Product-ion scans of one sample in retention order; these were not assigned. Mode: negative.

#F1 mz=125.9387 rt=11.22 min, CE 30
strong (>30%): 41.9990
weak (<5%): 95.9503 63.9947 61.9903

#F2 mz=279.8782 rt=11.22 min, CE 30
strong (>30%): 194.9052 176.8955 61.9889
medium (5-30%): 135.9748
weak (<5%): 261.8257 237.0366

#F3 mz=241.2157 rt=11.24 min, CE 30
strong (>30%): 225.0297
medium (5-30%): 208.9959 59.0151
weak (<5%): 66.0085

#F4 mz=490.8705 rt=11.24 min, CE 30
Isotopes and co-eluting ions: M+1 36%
strong (>30%): 387.8997 366.8470 320.8601 60.9932 59.0120
medium (5-30%): 387.8816 61.9911

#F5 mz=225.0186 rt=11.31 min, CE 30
strong (>30%): 153.1247 149.0043 59.0161
medium (5-30%): 59.0094

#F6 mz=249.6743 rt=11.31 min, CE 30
strong (>30%): 249.9873

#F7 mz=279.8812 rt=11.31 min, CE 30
strong (>30%): 194.9004 176.8957 61.9877
medium (5-30%): 120.0174

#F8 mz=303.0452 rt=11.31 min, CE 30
strong (>30%): 141.0005 116.9308 115.0188 61.9880
medium (5-30%): 43.0003

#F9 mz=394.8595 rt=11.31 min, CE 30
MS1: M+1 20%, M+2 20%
strong (>30%): 294.9073 116.9286 59.0143

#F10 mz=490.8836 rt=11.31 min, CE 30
strong (>30%): 60.9955

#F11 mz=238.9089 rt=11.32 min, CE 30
strong (>30%): 223.0273 176.8931 142.9250 116.9298
medium (5-30%): 207.0389 206.9975 194.9059 158.9237 149.0111 99.9254 91.0223 74.9913
weak (<5%): 143.1132 59.0153

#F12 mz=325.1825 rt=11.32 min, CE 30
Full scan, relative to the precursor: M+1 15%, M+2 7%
strong (>30%): 325.1839
medium (5-30%): 183.0101 61.9881
weak (<5%): 265.1522 155.0198 59.0133

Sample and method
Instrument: ABI Sciex 6600 TripleTOF
Method: HILIC, negative mode
Run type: pooled QC
This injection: material: Holobiont; sample source: holobiont; chromatography: HILIC; ACQUITY UPLC BEH Amide (100 x 2.1mm,1.7um)
Title: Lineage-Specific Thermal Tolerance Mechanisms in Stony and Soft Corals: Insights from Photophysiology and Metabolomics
